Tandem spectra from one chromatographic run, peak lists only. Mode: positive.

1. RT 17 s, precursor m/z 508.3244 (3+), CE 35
strong (>30%): 133.0855 177.1117 221.1378 491.4290
medium (5-30%): 173.4584 231.5727 276.7098 477.2320 828.5281 1011.5216

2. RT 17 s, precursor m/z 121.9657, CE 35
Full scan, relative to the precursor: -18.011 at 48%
strong (>30%): 80.0490 94.0646

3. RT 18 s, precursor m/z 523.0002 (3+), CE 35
strong (>30%): 133.0853 173.4554 173.4649 177.1113
medium (5-30%): 199.1245 221.1379 265.1631 489.0821 992.5515 1039.5864

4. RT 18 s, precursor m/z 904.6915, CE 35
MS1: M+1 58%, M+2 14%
strong (>30%): 114.8431 168.0690 171.0170 177.1108 212.1832 250.9895 322.9044 355.1169 375.7198 622.1915

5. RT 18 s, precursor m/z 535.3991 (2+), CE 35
strong (>30%): 133.0851 147.3373 147.3451 147.3563 147.3655 147.3746 173.4580 173.4646 177.1115 580.7681

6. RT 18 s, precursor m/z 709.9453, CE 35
strong (>30%): 87.0443 89.0599 133.0863
medium (5-30%): 144.0700 177.1125 221.1380 496.2725 622.6535 647.1816 664.4573

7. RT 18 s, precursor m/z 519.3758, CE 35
strong (>30%): 89.0593 130.8371 133.0854 190.1808 195.7818 217.0806 294.9459 321.7382 401.2933 449.8741

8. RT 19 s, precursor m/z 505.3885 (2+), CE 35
strong (>30%): 133.0854 173.4569 173.4663 177.1113 362.2222
medium (5-30%): 221.1375 381.6447 459.2781 547.3304 591.3555

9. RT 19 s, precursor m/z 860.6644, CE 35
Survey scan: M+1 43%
strong (>30%): 133.0854 177.1107 226.8659 237.2941 281.7157 302.9788 308.8922 369.8903 640.3415 828.5306

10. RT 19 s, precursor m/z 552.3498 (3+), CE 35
strong (>30%): 173.4631 177.1115 199.1245 221.1379 535.4559
medium (5-30%): 233.0134 249.3880 265.1643 565.2821 1048.6418

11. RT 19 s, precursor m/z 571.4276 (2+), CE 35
strong (>30%): 133.0854 173.4630 177.1117
medium (5-30%): 134.0885 221.1370 258.2603 272.0781 444.5705 784.1407 993.7443

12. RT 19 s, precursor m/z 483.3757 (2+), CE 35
strong (>30%): 133.0853 173.4630 283.1743 340.2089
medium (5-30%): 177.1118 280.7110 284.1776 313.2732 798.3727 876.1552

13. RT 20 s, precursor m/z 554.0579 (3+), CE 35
strong (>30%): 173.4562 173.4660 355.0689 371.1028
medium (5-30%): 177.1114 254.6658 569.1489 594.5747 598.3915 601.2515

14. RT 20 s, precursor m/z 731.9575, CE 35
strong (>30%): 87.0443 89.0599 133.0863 177.1128
medium (5-30%): 159.8949 237.0635 249.0137 334.7717 449.5326 704.8281

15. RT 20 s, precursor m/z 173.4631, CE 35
strong (>30%): 75.0098 107.9490 120.6899 147.3393 147.3479 147.3582 147.3671 147.3771 147.3860 173.4638

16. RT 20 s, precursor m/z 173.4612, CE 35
strong (>30%): 50.1596 55.0049 55.4959 67.8497 72.6036 79.5317 81.7150 106.0025 158.7463

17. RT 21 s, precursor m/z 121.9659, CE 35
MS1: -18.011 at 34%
strong (>30%): 93.0567 93.8613 94.0646 104.9779

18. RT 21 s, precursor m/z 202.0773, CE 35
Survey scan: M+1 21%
strong (>30%): 202.0771
weak (<5%): 53.9773 74.9615 109.8679

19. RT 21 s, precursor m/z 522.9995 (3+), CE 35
strong (>30%): 133.0854 173.4560 173.4657 177.1113 199.1245
medium (5-30%): 175.0953 243.1513 331.1072 530.4841 631.0679

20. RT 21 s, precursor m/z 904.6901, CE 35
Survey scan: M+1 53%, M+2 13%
strong (>30%): 133.0850 177.1117 180.9345 270.2664 417.3217 441.1624 465.5058 594.0803 665.1436 901.7045

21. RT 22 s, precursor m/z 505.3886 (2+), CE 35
strong (>30%): 133.0853 173.4635 177.1115
medium (5-30%): 221.1377 351.2673 362.2211 591.3556 635.3844 652.4138 694.4459

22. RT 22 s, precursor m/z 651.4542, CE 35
strong (>30%): 89.0592 133.0855
medium (5-30%): 177.1113 312.1649

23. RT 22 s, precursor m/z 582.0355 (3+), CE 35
strong (>30%): 173.4568 173.4661 177.1115 246.2999 282.2781 941.0197 1154.0416 1276.4501 1510.9755
medium (5-30%): 1026.5905

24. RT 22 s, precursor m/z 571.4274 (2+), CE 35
strong (>30%): 133.0853 173.4553 173.4647
medium (5-30%): 177.1116 232.3587 260.2083 479.6637 653.4138 830.5280 906.3982

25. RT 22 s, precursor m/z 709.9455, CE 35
strong (>30%): 87.0442 89.0598 133.0864 177.1126
medium (5-30%): 89.9879 221.1385 315.0535 496.2704 607.7686 664.4568

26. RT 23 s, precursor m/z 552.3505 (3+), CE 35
strong (>30%): 177.1115 535.4552
medium (5-30%): 147.3484 147.3565 147.3670 147.3755 173.4599 199.1241 661.8693 1473.7097

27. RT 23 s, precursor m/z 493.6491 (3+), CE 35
strong (>30%): 133.0854 173.4600
medium (5-30%): 177.1113 221.1374 427.9611 431.3931 519.0764 560.6490 672.9449 1216.7466

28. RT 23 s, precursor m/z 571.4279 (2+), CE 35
strong (>30%): 133.0854 147.3548 147.3638 147.3760 173.4626 177.1116 260.1830 549.5176 1031.9246 1066.8610

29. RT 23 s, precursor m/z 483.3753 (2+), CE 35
strong (>30%): 133.0854 173.4559 173.4657 177.1114 284.1777 340.2086
medium (5-30%): 207.2484 283.1739 373.2389 591.3624

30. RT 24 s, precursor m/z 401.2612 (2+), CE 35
strong (>30%): 133.0855 173.4565 173.4662
medium (5-30%): 89.0593 159.8233 231.8749 283.6537 335.4576 427.4584 544.7730

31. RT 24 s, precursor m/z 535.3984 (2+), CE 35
strong (>30%): 133.0855 147.3543 147.3631 173.4628 177.1117
medium (5-30%): 147.3442 148.7391 388.4800 471.7942 489.3950

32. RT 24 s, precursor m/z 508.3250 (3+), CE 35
strong (>30%): 133.0853 173.4558 173.4651 177.1114 491.4296
medium (5-30%): 199.1242 221.1375 467.8287 849.6576 1402.4736

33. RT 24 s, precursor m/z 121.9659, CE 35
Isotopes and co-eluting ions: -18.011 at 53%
strong (>30%): 60.9289 89.0565 93.0569 95.0487

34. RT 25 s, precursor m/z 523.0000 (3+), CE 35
strong (>30%): 133.0853 173.4627
medium (5-30%): 177.1114 199.1245 221.1373 300.3561 480.0914 600.8014 781.4470 1029.4349

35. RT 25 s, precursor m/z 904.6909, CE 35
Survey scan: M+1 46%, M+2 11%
strong (>30%): 133.0853 194.1629 197.0283 333.9681 369.2791 398.1435 407.1480 671.7285 674.1255 901.2148

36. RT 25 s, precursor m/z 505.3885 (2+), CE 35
strong (>30%): 133.0853 173.4582 177.1114 221.1378 362.2218
medium (5-30%): 173.4673 341.3416 533.7717 547.3322 661.1206

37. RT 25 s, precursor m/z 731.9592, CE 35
strong (>30%): 89.0599 133.0863 177.1126
medium (5-30%): 83.0305 85.8692 87.0441 117.0912 261.8857 262.7339 608.2867

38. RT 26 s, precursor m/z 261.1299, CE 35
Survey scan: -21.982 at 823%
strong (>30%): 261.1303
medium (5-30%): 62.0488 76.0290 131.1704 181.7977

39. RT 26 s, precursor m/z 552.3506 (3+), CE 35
strong (>30%): 173.4631 177.1113 535.4551
medium (5-30%): 199.1240 266.5743 298.0846 466.5940 626.1537 768.4193 993.5583

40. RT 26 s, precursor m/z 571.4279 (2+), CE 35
strong (>30%): 133.0853 173.4553 173.4650 177.1115 199.1244 221.1376
medium (5-30%): 428.7630 470.8434 905.6931 1087.1210

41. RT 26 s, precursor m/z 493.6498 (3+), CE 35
strong (>30%): 133.0852 173.4595 177.1112
medium (5-30%): 339.5518 390.6585 430.8494 460.5729 709.6989 844.9757 1296.3363

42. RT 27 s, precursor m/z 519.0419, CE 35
strong (>30%): 81.1003 89.0592 98.0619 133.0856 203.0162 300.8845 338.2437 379.6961 397.9395 446.0644

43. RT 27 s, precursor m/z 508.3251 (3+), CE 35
strong (>30%): 133.0853 221.1377 491.4296
medium (5-30%): 173.4637 177.1115 199.1243 245.4368 300.7114 787.2584 1364.2783

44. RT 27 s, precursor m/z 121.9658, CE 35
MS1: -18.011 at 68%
strong (>30%): 80.0491 108.9150 114.9845

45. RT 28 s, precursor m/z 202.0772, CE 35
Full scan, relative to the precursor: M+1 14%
strong (>30%): 202.0769
weak (<5%): 63.9405 120.9597 175.8574

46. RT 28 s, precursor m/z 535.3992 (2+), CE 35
strong (>30%): 133.0852 173.4549 173.4637 177.1114
medium (5-30%): 159.4671 183.2988 293.5623 345.9441 356.4937 582.3754

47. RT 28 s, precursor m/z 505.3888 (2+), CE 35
strong (>30%): 133.0853 177.1114
medium (5-30%): 173.4616 199.1246 221.1379 334.6923 362.2213 362.7227 564.3592 999.7323

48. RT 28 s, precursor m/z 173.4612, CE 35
strong (>30%): 58.0061 66.0639 72.8977 164.1995

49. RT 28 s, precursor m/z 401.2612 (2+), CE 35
strong (>30%): 89.0592 133.0854 173.4564 173.4660
medium (5-30%): 243.5779 283.1742 391.6281 479.3788 545.0626 578.5455

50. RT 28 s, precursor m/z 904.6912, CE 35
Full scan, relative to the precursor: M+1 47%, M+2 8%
strong (>30%): 133.0849 193.7813 219.8987 257.9317 261.2066 344.6564 383.2630 434.0762 611.0173 689.3469

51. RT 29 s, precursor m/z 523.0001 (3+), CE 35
strong (>30%): 133.0853 173.4556 173.4646
medium (5-30%): 177.1112 221.1383 508.5094 737.8588 750.5494 823.8641 1465.2809

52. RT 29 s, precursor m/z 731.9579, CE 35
strong (>30%): 89.0599 133.0861
medium (5-30%): 87.0441 87.8851 100.1201 177.1124 253.1750 342.3484 388.2573 590.2347

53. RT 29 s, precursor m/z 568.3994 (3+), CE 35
strong (>30%): 173.4607 177.1118 268.2867 327.2025 371.7411 551.4500 679.1526 742.4865 915.5112 1469.3579

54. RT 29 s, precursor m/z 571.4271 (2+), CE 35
strong (>30%): 133.0853 173.4556 173.4651 177.1113
medium (5-30%): 134.0885 178.1145 221.1376 221.6392 420.3905 1063.1193

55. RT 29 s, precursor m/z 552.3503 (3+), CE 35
strong (>30%): 173.4606 535.4553
medium (5-30%): 177.1115 199.1242 221.1374 221.1705 260.5708 1084.9227 1481.5088 1537.2446

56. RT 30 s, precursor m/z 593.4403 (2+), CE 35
strong (>30%): 133.0853 147.3463 147.3554 147.3646 147.3754 173.4601 177.1119 383.0628 418.1198 751.0749

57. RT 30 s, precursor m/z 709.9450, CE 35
strong (>30%): 89.0599 133.0862
medium (5-30%): 87.0441 172.1003 199.1261 208.0130 221.1390 233.7726 266.7480 362.0348

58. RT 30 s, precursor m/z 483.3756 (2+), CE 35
strong (>30%): 133.0852 173.4586
medium (5-30%): 260.8348 283.1747 284.1784 308.5517 332.1634 408.9477 524.2809 715.4602

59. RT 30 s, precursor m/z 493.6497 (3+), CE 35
strong (>30%): 133.0853 147.3723 173.4600 177.1113 221.1376
medium (5-30%): 147.3540 147.3629 243.1507 471.7965 1271.9855

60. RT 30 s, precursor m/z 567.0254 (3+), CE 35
strong (>30%): 173.4618
medium (5-30%): 177.1115 221.1378 232.3464 391.2285 452.0344 579.8892 801.0664 1077.0026 1483.5046

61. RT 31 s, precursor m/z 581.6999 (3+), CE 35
strong (>30%): 173.4623
medium (5-30%): 177.1112 196.5723 221.1375 282.2785 284.1417 488.6602 665.1521 691.4784 912.0167

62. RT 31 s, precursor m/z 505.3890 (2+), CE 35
strong (>30%): 133.0852 177.1114 199.1243 221.1373 362.2219
medium (5-30%): 173.4558 173.4632 341.3411 494.9919 608.0208

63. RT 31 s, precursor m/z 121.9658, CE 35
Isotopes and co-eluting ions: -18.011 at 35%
strong (>30%): 66.0357 77.9220 79.0538 93.0568

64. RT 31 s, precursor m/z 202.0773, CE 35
strong (>30%): 202.0770
weak (<5%): 53.0722 53.9688 55.0808 103.9241 115.9761

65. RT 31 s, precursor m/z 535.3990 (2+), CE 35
strong (>30%): 133.0853 173.4566 173.4661 335.7384 605.4311
medium (5-30%): 209.2289 443.1795 557.0815 587.0702 665.6125

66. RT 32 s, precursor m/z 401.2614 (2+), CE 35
strong (>30%): 89.0592 173.4556 173.4651
medium (5-30%): 133.0854 195.4273 224.4310 321.7989 410.1136 414.2436 500.1785

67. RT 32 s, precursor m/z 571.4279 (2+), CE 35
strong (>30%): 133.0852 173.4572 173.4667 177.1115
medium (5-30%): 134.0886 178.1149 221.1377 563.4160 739.9726 949.7152

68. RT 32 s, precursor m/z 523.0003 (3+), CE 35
strong (>30%): 133.0852 173.4651 177.1112 199.1243 221.1372
medium (5-30%): 173.4569 281.6736 283.9768 336.1066 1018.2504

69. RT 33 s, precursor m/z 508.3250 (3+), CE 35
strong (>30%): 133.0853 173.4566 173.4663 177.1116 491.4285
medium (5-30%): 221.1371 734.8328 849.9814 1226.3113 1278.3425

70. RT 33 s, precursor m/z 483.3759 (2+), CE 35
strong (>30%): 133.0853 173.4583
medium (5-30%): 177.1114 199.1240 219.1242 283.1744 512.1036 533.9316 615.4252 892.8002

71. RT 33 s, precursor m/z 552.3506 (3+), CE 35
strong (>30%): 173.4567 173.4662 177.1112 199.1246 535.4551
medium (5-30%): 221.1373 398.0388 606.9493 979.5630 1060.1097

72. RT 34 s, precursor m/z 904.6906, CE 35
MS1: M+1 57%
strong (>30%): 124.9730 193.9769 202.1156 204.1516 211.9795 242.8325 469.4560 615.9786 661.6656 888.6613

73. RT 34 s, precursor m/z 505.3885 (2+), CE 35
strong (>30%): 133.0853 173.4628 177.1114 221.1378
medium (5-30%): 266.2130 343.4219 362.2229 397.2452 503.3055 608.0139

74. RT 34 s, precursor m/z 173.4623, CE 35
strong (>30%): 119.0194 158.9419 162.0065 169.1618

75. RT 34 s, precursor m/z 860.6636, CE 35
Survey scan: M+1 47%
strong (>30%): 133.0852 192.9034 200.1703 214.2459 226.1966 284.0822 289.2069 338.8537 539.6116 638.4993

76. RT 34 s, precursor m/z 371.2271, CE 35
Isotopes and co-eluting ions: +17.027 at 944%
strong (>30%): 73.8802 89.0592 101.0593 122.0786 228.1303 253.8346 282.0216

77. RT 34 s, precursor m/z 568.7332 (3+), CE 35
strong (>30%): 173.4627
medium (5-30%): 173.4536 177.1111 258.7011 294.4535 495.3580 498.7257 518.3726 551.4506 795.6500

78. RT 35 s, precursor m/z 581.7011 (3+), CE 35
strong (>30%): 173.4637 177.1114
medium (5-30%): 173.4545 199.1251 221.1378 255.0226 537.5308 576.2703 656.0258 998.9109

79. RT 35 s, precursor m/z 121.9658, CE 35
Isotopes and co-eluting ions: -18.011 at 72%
strong (>30%): 89.0394 94.0650 102.9925 103.0335

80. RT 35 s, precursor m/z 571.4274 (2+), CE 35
strong (>30%): 133.0853 173.4626 177.1115
medium (5-30%): 221.1377 462.2313 462.4099 466.8948 563.4145 686.9868 785.4938

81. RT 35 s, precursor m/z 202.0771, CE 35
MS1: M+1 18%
strong (>30%): 202.0769
weak (<5%): 58.0189 62.0703 88.0133 96.9938 112.1290 121.0366 156.9395 196.2132

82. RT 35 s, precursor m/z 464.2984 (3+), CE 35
strong (>30%): 133.0853 173.4592 447.4035
medium (5-30%): 200.8255 320.5689 495.0389 498.0507 800.0078 1203.1627 1390.0898

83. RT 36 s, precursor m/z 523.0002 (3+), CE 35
strong (>30%): 133.0852 173.4550 173.4639 177.1113 199.1241 221.1374
medium (5-30%): 218.0606 615.9114 734.5479 838.0457

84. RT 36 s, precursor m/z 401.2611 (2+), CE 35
strong (>30%): 89.0592 133.0853 173.4588 177.1110 343.3615 367.5518 463.8795 570.2848 626.1777 715.5167

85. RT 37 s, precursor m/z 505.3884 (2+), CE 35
strong (>30%): 133.0852 173.4608 177.1113
medium (5-30%): 221.1377 236.7010 265.1621 335.4277 376.4258 503.3042 591.3557

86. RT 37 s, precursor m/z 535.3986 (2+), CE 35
strong (>30%): 133.0852 173.4575 173.4668
medium (5-30%): 177.1113 199.3310 211.4549 248.5485 522.1147 548.3302 693.6149

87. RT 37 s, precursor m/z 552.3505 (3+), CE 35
strong (>30%): 147.3533 147.3612 173.4636 177.1113 221.1382 535.4559
medium (5-30%): 283.1736 555.2614 1266.7971 1472.7722

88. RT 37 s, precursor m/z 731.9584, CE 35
strong (>30%): 87.0441 89.0599 133.0865
medium (5-30%): 106.9126 177.1121 221.1390 238.8392 341.8778 446.2110 617.2159

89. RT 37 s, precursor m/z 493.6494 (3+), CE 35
strong (>30%): 133.0853 173.4638 177.1113
medium (5-30%): 173.4548 221.1373 318.7907 498.1555 549.1658 975.4423 1254.8043

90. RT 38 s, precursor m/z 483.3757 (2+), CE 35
strong (>30%): 133.0853 173.4602
medium (5-30%): 177.1114 221.1377 283.1748 284.1774 342.2583 397.1297 512.0887 536.9899

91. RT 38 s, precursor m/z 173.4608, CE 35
strong (>30%): 173.4636
medium (5-30%): 66.4096 72.7325 84.3232 84.3301 92.9664 98.9796 103.9320 107.5062 148.6090

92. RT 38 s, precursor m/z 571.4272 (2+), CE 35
strong (>30%): 133.0852 173.4554 173.4650 177.1115
medium (5-30%): 134.0888 221.1370 221.6387 338.6869 428.7608 953.8940

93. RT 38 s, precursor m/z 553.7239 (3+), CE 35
strong (>30%): 173.4588 371.1013
medium (5-30%): 177.1115 203.1551 223.0626 355.0692 408.5321 536.4592 631.1593 1380.9974

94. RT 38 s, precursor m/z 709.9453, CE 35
strong (>30%): 89.0598 133.0863 664.4590
medium (5-30%): 87.0442 113.9685 177.1130 294.0912 480.2592 496.2689 615.1548

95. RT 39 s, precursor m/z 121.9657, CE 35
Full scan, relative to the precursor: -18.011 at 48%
strong (>30%): 80.1140 93.0569

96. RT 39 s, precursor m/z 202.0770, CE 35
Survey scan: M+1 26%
strong (>30%): 202.0769
medium (5-30%): 173.4571 173.4666
weak (<5%): 70.4374 71.0856 92.4392 117.2224 117.3814 121.2206 183.2982

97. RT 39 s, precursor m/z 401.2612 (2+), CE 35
strong (>30%): 89.0592 133.0853 173.4578 173.4646 177.1112 214.8652 248.8630 329.7578 372.9374 583.2802

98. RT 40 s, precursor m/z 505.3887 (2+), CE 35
strong (>30%): 133.0853 173.4569 173.4665 177.1111 221.1378 362.2213
medium (5-30%): 241.9047 265.1646 285.0268 547.3309

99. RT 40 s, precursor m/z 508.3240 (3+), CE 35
strong (>30%): 133.0853 173.4588 491.4302
medium (5-30%): 173.4680 177.1113 221.1380 225.7585 770.5506 868.7988 1094.7694

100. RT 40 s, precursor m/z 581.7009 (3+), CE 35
strong (>30%): 147.3461 147.3545 147.3627 147.3717 147.3790 173.4555 173.4639 177.1119 430.9847 1332.0596

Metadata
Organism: Homo sapiens
Acquired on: Obitrap ID-X Tribrid
This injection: clinical group: deceased body donor; method: HILIC, positive ESI, metabolomics; material: tibial bone; decomposition stage: Skeletonised; time: 219 days post-mortem
Data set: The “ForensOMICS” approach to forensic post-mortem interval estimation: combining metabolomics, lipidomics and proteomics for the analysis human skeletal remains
